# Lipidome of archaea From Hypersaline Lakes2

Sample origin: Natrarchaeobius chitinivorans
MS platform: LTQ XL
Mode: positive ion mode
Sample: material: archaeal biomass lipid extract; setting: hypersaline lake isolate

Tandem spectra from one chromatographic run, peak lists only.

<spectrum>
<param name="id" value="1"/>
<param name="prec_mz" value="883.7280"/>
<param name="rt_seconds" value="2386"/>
<mz>217.0557 230.9954 249.1660 357.4322 435.4448 529.2996 530.4439 585.4702 586.4313 603.3851</mz>
<ab>9 18 100 9 10 90 18 72 10 18</ab>
</spectrum>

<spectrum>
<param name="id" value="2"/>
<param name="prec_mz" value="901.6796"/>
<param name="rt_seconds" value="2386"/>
<mz>217.1114 231.0819 249.1007 337.4097 529.3730 733.6599 869.6658 883.6113</mz>
<ab>1 2 18 1 1 3 41 100</ab>
</spectrum>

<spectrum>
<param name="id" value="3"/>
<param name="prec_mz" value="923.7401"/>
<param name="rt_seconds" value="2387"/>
<mz>271.0372 457.4836 643.4113 675.8317 755.8430 756.8623 811.8676 891.7620 892.7786 905.7361</mz>
<ab>100 21 14 61 84 23 46 96 19 52</ab>
</spectrum>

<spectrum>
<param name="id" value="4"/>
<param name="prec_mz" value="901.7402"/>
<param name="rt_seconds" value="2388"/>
<mz>231.0349 249.0922 529.3588 733.7213 869.7666 870.8015 883.7016 884.7544</mz>
<ab>2 21 1 3 46 18 100 43</ab>
</spectrum>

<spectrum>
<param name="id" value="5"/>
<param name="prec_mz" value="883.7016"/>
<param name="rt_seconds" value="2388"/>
<mz>216.9956 231.0253 249.0692 357.2303 449.4077 529.3584 530.3984 585.4680 586.4760 603.4344</mz>
<ab>6 18 100 7 11 74 16 61 9 23</ab>
</spectrum>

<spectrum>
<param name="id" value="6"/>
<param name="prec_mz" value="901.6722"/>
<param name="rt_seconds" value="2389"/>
<mz>231.1115 249.1168 585.5341 733.7002 869.7735 883.7153</mz>
<ab>2 15 1 4 38 100</ab>
</spectrum>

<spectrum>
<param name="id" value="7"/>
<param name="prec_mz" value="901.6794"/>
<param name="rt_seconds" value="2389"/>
<mz>230.9963 249.0200 529.2704 733.5716 869.6082 883.5992</mz>
<ab>2 19 1 6 41 100</ab>
</spectrum>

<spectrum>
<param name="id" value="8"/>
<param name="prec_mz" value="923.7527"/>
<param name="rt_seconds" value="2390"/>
<mz>271.0407 457.3929 643.4265 675.8383 755.7501 756.8469 811.8550 891.7266 892.7617 905.7181</mz>
<ab>100 24 17 51 86 14 55 96 14 58</ab>
</spectrum>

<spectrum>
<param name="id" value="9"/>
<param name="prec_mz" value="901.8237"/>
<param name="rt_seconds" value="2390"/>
<mz>216.9433 231.1030 249.0648 733.6837 734.7764 869.7801 870.7728 883.7234 884.7449</mz>
<ab>1 2 23 3 1 43 18 100 39</ab>
</spectrum>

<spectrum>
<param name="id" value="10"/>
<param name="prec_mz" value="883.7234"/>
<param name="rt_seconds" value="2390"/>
<mz>217.0331 231.0869 249.0587 357.3524 449.4515 529.3297 530.3566 585.4570 586.5103 603.2979</mz>
<ab>7 19 100 13 11 70 13 50 17 20</ab>
</spectrum>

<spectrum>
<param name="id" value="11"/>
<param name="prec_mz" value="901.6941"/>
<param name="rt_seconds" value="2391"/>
<mz>231.0752 249.1514 603.3928 653.4702 733.7094 869.7390 870.6702 882.4439 883.6970</mz>
<ab>2 18 1 1 4 44 1 1 100</ab>
</spectrum>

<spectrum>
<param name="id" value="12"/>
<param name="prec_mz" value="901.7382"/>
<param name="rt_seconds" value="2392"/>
<mz>231.2487 249.0277 733.7820 789.7676 869.6957 881.6868 883.7283</mz>
<ab>1 23 5 1 50 1 100</ab>
</spectrum>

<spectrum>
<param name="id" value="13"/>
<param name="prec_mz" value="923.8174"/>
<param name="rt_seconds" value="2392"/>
<mz>270.9946 675.8062 755.8185 756.7744 811.8062 812.7902 891.7840 892.8137 905.7598 906.7317</mz>
<ab>100 42 79 38 41 21 87 34 45 21</ab>
</spectrum>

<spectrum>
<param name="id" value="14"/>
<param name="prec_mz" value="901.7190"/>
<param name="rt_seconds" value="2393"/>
<mz>231.1057 249.1383 529.2935 733.7421 869.7630 870.7338 883.7254 884.7629</mz>
<ab>2 23 1 3 47 18 100 41</ab>
</spectrum>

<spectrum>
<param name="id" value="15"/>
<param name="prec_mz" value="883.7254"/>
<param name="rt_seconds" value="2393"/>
<mz>217.1461 231.1201 249.0086 337.4021 357.2982 435.4258 529.4432 530.5026 585.4527 603.3683</mz>
<ab>7 18 100 37 12 8 77 9 57 24</ab>
</spectrum>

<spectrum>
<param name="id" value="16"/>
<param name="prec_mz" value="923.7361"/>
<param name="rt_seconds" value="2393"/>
<mz>271.0530 457.4139 675.7527 676.8383 755.7784 756.8095 811.9010 891.8069 892.7641 905.8196</mz>
<ab>100 25 48 30 96 41 47 83 45 49</ab>
</spectrum>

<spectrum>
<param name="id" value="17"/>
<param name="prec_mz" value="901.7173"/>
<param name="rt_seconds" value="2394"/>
<mz>231.1582 249.1354 529.1596 585.4791 733.7584 869.7615 883.6943 884.7756</mz>
<ab>2 16 1 1 3 54 100 1</ab>
</spectrum>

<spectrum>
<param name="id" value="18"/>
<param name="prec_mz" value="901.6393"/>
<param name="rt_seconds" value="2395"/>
<mz>217.0610 231.0223 249.0943 603.3821 733.7908 869.7463 881.8950 883.8079</mz>
<ab>2 1 15 2 5 40 2 100</ab>
</spectrum>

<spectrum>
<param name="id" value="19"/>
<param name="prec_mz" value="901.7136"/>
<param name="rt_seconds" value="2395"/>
<mz>217.1064 231.0858 249.0234 529.4814 733.6522 869.6687 870.7825 883.6733 884.6865</mz>
<ab>2 3 24 1 3 44 17 100 41</ab>
</spectrum>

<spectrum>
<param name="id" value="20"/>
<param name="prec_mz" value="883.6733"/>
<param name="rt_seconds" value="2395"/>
<mz>231.0634 249.1347 337.3809 435.3734 449.4918 529.2844 530.4400 585.3902 586.4353 603.4158</mz>
<ab>18 100 38 5 7 71 18 50 16 18</ab>
</spectrum>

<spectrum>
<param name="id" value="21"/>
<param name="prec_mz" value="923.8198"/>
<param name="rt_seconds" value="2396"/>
<mz>271.0406 457.5270 643.4990 675.8306 755.8254 756.8071 811.7824 891.7003 892.7062 905.7330</mz>
<ab>100 22 24 49 72 35 33 84 39 37</ab>
</spectrum>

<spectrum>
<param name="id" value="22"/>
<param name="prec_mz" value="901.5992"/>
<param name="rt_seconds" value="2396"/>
<mz>231.0935 249.0271 733.6788 869.6852 870.5623 883.5896 884.5029</mz>
<ab>2 15 2 45 1 100 2</ab>
</spectrum>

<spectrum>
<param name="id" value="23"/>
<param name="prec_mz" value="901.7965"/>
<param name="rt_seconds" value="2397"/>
<mz>217.0097 231.1789 249.0940 529.3373 733.6642 789.6937 869.6762 870.6690 883.6573 884.7357</mz>
<ab>1 2 22 1 3 1 45 19 100 45</ab>
</spectrum>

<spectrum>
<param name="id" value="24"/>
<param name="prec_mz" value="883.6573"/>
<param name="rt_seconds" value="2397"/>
<mz>231.0980 249.0432 337.4063 357.3675 449.4043 529.4203 530.4511 585.4319 586.4439 603.4779</mz>
<ab>14 100 40 9 13 78 13 62 8 28</ab>
</spectrum>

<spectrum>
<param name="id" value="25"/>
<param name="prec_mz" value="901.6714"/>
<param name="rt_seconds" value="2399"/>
<mz>217.0351 231.1031 248.9985 733.8492 869.7234 881.5793 883.6382</mz>
<ab>1 2 17 4 47 2 100</ab>
</spectrum>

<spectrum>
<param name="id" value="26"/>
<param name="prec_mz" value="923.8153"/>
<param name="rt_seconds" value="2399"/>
<mz>271.0575 457.4843 643.5443 675.7294 755.6811 811.7935 891.7142 892.9361 905.7253 921.8833</mz>
<ab>100 18 50 55 100 57 90 14 56 19</ab>
</spectrum>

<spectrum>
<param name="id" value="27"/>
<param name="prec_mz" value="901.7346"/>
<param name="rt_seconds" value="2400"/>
<mz>231.1122 249.0889 529.5436 733.7061 734.6590 789.7019 869.7590 870.7679 883.6899 884.6731</mz>
<ab>3 20 1 3 2 1 44 17 100 39</ab>
</spectrum>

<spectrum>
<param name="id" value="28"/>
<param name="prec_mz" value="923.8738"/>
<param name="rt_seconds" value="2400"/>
<mz>271.0699 643.4406 675.8609 755.8083 756.7787 811.8054 812.7936 891.7175 892.6928 905.7454</mz>
<ab>100 34 47 74 36 41 22 80 38 47</ab>
</spectrum>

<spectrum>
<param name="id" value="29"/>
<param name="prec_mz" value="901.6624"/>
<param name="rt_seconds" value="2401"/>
<mz>231.0510 249.0767 733.7005 789.7283 869.1861 869.7996 870.9258 881.5952 883.6589 884.5317</mz>
<ab>2 18 3 1 4 48 2 2 100 1</ab>
</spectrum>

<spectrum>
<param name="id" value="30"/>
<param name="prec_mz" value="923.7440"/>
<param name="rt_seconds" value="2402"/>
<mz>271.0353 457.3802 643.5184 675.8089 755.6851 811.8335 891.8113 905.8613 921.7708 923.7353</mz>
<ab>40 11 41 27 48 22 52 20 9 100</ab>
</spectrum>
